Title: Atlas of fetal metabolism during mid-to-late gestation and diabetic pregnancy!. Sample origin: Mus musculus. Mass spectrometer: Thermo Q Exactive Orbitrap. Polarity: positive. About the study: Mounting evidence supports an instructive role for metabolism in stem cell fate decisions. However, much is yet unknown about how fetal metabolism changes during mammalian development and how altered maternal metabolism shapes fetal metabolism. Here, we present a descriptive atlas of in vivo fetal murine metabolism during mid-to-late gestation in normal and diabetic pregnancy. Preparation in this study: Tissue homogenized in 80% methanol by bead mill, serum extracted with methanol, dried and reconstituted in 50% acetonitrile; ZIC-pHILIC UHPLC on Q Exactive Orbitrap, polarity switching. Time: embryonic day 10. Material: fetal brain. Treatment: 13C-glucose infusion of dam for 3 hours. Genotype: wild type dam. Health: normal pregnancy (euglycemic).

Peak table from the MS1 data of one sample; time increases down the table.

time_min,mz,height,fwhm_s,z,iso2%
14.30,204.1595,4.1e3,113,-,-
14.36,212.0650,1.9e4,28,-,-
14.36,279.0927,4.8e3,103,-,-
14.36,313.9330,4.4e3,71,-,-
14.36,200.2007,3.8e3,18,-,-
14.36,288.2526,3.8e3,32,-,-
14.41,212.1772,6.3e4,74,-,-
14.41,212.0099,3.2e4,21,-,-
14.41,223.9859,7.9e3,207,-,-
14.41,277.0944,7.8e3,187,-,-
14.41,104.0993,7.7e3,145,-,-
14.41,196.0392,4.5e3,103,-,-
14.48,392.2865,4.7e3,82,-,-
14.48,355.9440,4.7e3,138,-,-
14.48,252.0481,3.8e3,18,-,-
14.54,142.1226,5.8e3,207,-,-
14.54,284.9876,5.2e3,149,-,-
14.54,171.0886,4.4e3,21,-,-
14.54,141.0657,3.9e3,95,-,-
14.54,194.1020,3.8e3,32,-,-
14.59,91.0545,4.3e3,42,-,-
14.59,335.1568,4.1e3,28,-,-
14.65,171.1727,5.9e3,42,-,-
14.65,190.1437,5.7e3,163,-,-
14.65,237.0007,4.5e3,28,-,-
14.71,434.8911,1.9e4,25,-,-
14.71,197.0085,1.6e4,189,-,-
14.71,280.9833,1.0e4,183,-,-
14.71,497.8870,7.8e3,25,-,-
14.71,417.8646,7.4e3,21,-,-
14.71,123.0072,6.6e3,200,-,-
14.71,439.8471,5.0e3,14,-,-
14.71,129.0910,3.8e3,25,-,-
14.77,257.9669,5.4e3,114,-,-
14.77,427.9311,3.6e3,28,-,-
14.83,141.0508,5.6e4,327,1,-
14.83,258.1191,1.4e4,42,-,-
14.83,212.0543,1.1e4,64,-,-
14.83,112.0508,4.3e3,117,-,-
14.83,213.1232,4.2e3,39,-,-
14.83,155.9816,4.2e3,25,-,-
14.89,274.0565,1.6e4,210,-,-
14.89,312.9996,1.0e4,182,-,-
14.89,267.9761,6.1e3,138,-,-
14.89,342.1692,4.4e3,96,-,-
14.89,156.1382,4.4e3,78,-,-
14.89,185.0767,3.9e3,28,-,-
14.94,221.0230,5.5e3,163,-,-
14.94,116.0021,5.0e3,92,-,-
15.01,291.0680,1.3e4,199,-,-
15.01,216.0478,7.5e3,159,-,-
15.01,304.9362,6.4e3,177,-,-
15.01,155.9900,4.4e3,57,-,-
15.01,284.2941,3.9e3,32,-,-
15.06,250.9937,2.4e4,142,-,-
15.06,284.1962,2.2e4,148,-,-
15.06,143.0484,8.6e3,207,-,-
15.06,137.9802,6.5e3,176,-,-
15.06,259.9624,5.8e3,160,-,-
15.06,294.0246,5.4e3,92,-,-
15.06,419.9145,5.0e3,67,-,-
15.06,352.9708,5.0e3,64,-,-
15.12,257.1528,4.0e4,131,-,-
15.12,239.9638,1.2e4,207,-,-
15.12,378.8998,1.2e4,120,-,-
15.12,454.8686,7.6e3,128,-,-
15.12,212.1204,6.3e3,36,-,-
15.12,154.9901,5.3e3,53,-,-
15.12,311.9441,5.2e3,102,-,-
15.12,275.9776,5.2e3,131,-,-
15.12,174.1487,4.3e3,28,-,-
15.18,122.0064,4.8e4,220,-,-
15.18,251.9777,1.7e4,121,-,-
15.18,233.9673,9.6e3,156,-,-
15.18,403.9370,8.0e3,124,-,-
15.18,195.9740,7.4e3,190,-,-
15.18,136.9461,6.5e3,184,-,-
15.18,253.9665,5.1e3,99,-,-
15.18,198.0166,3.8e3,42,-,-
15.24,351.9366,2.4e4,117,-,-
15.24,173.0168,1.4e4,113,-,-
15.24,157.0284,1.2e4,378,-,-
15.24,247.9825,1.0e4,117,-,-
15.24,290.0340,1.0e4,207,-,-
15.24,260.9971,6.9e3,156,-,-
15.24,245.0194,6.2e3,121,-,-
15.24,256.9830,6.2e3,173,-,-
15.24,156.9905,6.1e3,152,-,-
15.24,156.0026,5.4e3,36,-,-
15.24,281.9700,4.1e3,64,-,-
15.30,212.0108,4.1e4,73,-,-
15.30,212.0589,4.1e4,11,-,-
15.30,297.9595,2.5e4,159,-,-
15.30,274.9934,2.2e4,145,-,-
15.30,346.9811,2.1e4,142,-,-
15.30,370.9813,1.0e4,145,-,-
15.30,373.9442,9.5e3,131,-,-
15.30,325.9599,6.6e3,109,-,-
15.30,331.9435,6.4e3,166,-,-
15.30,230.1743,5.0e3,49,-,-
15.30,200.2009,5.0e3,71,-,-
15.36,197.0167,5.6e4,134,-,-
15.36,277.9570,8.0e3,135,-,-
15.36,269.0038,7.9e3,134,-,-
15.36,162.0704,7.8e3,137,-,-
15.36,437.9242,7.2e3,135,-,-
15.36,117.0912,4.7e3,53,-,-
15.36,143.0701,4.4e3,117,-,-
15.42,453.9020,6.1e3,95,-,-
15.42,377.9251,5.8e3,124,-,-
15.42,396.9121,4.9e3,46,-,-
15.47,137.9837,4.4e4,217,-,-
15.47,198.0008,2.7e4,163,-,-
15.47,163.0327,2.2e4,227,-,-
15.47,375.9366,1.5e4,120,-,-
15.47,120.0237,8.7e3,155,-,-
15.47,215.9732,8.2e3,113,-,-
15.47,199.9797,6.0e3,102,-,-
15.47,179.0103,5.9e3,194,-,-
15.47,199.9899,4.7e3,78,-,-
15.47,159.1015,4.4e3,53,-,-
15.47,288.2526,4.4e3,53,-,-
15.54,143.0395,1.1e5,162,1,-
15.54,273.9595,3.6e4,116,-,-
15.54,199.9958,1.3e4,123,-,-
15.54,174.0008,1.3e4,138,-,-
15.54,274.9434,1.2e4,109,-,-
15.54,452.8800,6.5e3,102,-,-
15.54,240.0477,6.2e3,128,-,-
15.54,141.1385,5.4e3,32,-,-
15.54,203.9934,5.1e3,92,-,-
15.54,164.1280,4.3e3,46,-,-
15.60,418.8923,1.7e4,74,-,-
15.60,177.9934,9.0e3,210,-,-
15.60,300.9224,8.7e3,78,-,-
15.60,113.0599,4.5e3,110,-,-
15.65,193.0946,4.3e4,187,-,-
15.65,219.9826,2.9e4,127,-,-
15.65,202.0684,1.7e4,130,-,-
15.65,261.9454,7.9e3,124,-,-
15.65,158.2174,7.2e3,53,-,-
15.65,242.9070,6.5e3,64,-,-
15.65,244.9333,6.3e3,46,-,-
15.65,337.9402,6.0e3,74,-,-
15.65,202.1551,6.0e3,46,-,-
15.65,437.8986,4.9e3,60,-,-
15.65,113.1076,3.9e3,35,-,-
15.71,212.1788,3.8e4,52,-,-
15.71,374.9026,1.9e4,95,-,-
15.71,122.9699,6.9e3,102,-,-
15.71,438.8394,5.9e3,42,-,-
15.71,158.1717,5.2e3,32,-,-
15.71,289.9578,3.8e3,28,-,-
15.77,159.1623,8.4e3,49,-,-
15.77,180.9039,7.6e3,109,-,-
15.77,124.0039,6.7e3,197,-,-
15.77,356.0051,5.8e3,95,-,-
15.77,215.0761,5.8e3,88,-,-
15.77,158.1434,5.0e3,49,-,-
15.77,284.2942,4.5e3,38,-,-
15.77,116.1072,4.0e3,18,-,-
15.83,212.1753,5.2e4,28,-,-
15.83,209.0687,2.9e4,116,-,-
15.83,212.0555,1.3e4,42,-,-
15.83,142.0264,1.2e4,42,-,-
15.83,218.8952,9.1e3,60,-,-
15.83,378.8736,6.2e3,39,-,-
15.83,168.0436,5.9e3,173,-,-
15.83,178.9028,5.3e3,85,-,-
15.83,219.9888,5.3e3,110,-,-
15.83,251.0541,5.2e3,42,-,-
15.83,232.1176,5.1e3,163,-,-
15.83,458.8853,4.9e3,32,-,-
15.83,246.2425,3.9e3,32,-,-
15.89,119.0397,6.4e4,144,-,-
15.89,162.9289,4.2e4,78,-,-
15.89,116.0820,4.0e4,38,-,-
15.89,195.9826,2.4e4,92,-,-
15.89,296.9255,2.2e4,60,-,-
15.89,126.0526,1.8e4,49,-,-
15.89,212.1154,1.3e4,21,-,-
15.89,422.8640,9.3e3,56,-,-
15.89,202.9178,8.0e3,64,-,-
15.89,196.9667,7.4e3,120,-,-
15.89,121.0190,6.4e3,88,-,-
15.89,146.9254,5.8e3,28,-,-
15.89,340.0282,5.8e3,113,-,-
15.89,242.9102,5.2e3,21,-,-
15.89,222.9461,5.0e3,81,-,-
15.89,476.8505,3.9e3,32,-,-
15.95,340.9150,1.7e4,67,-,-
15.95,222.9205,1.6e4,116,-,-
15.95,145.0187,9.1e3,101,-,-
15.95,260.9117,8.4e3,46,-,-
15.95,161.9986,7.7e3,116,-,-
15.95,198.9616,6.8e3,67,-,-
15.95,238.8983,6.4e3,63,-,-
15.95,220.9191,5.8e3,113,-,-
15.95,178.9685,5.7e3,56,-,-
15.95,140.9589,4.8e3,21,-,-
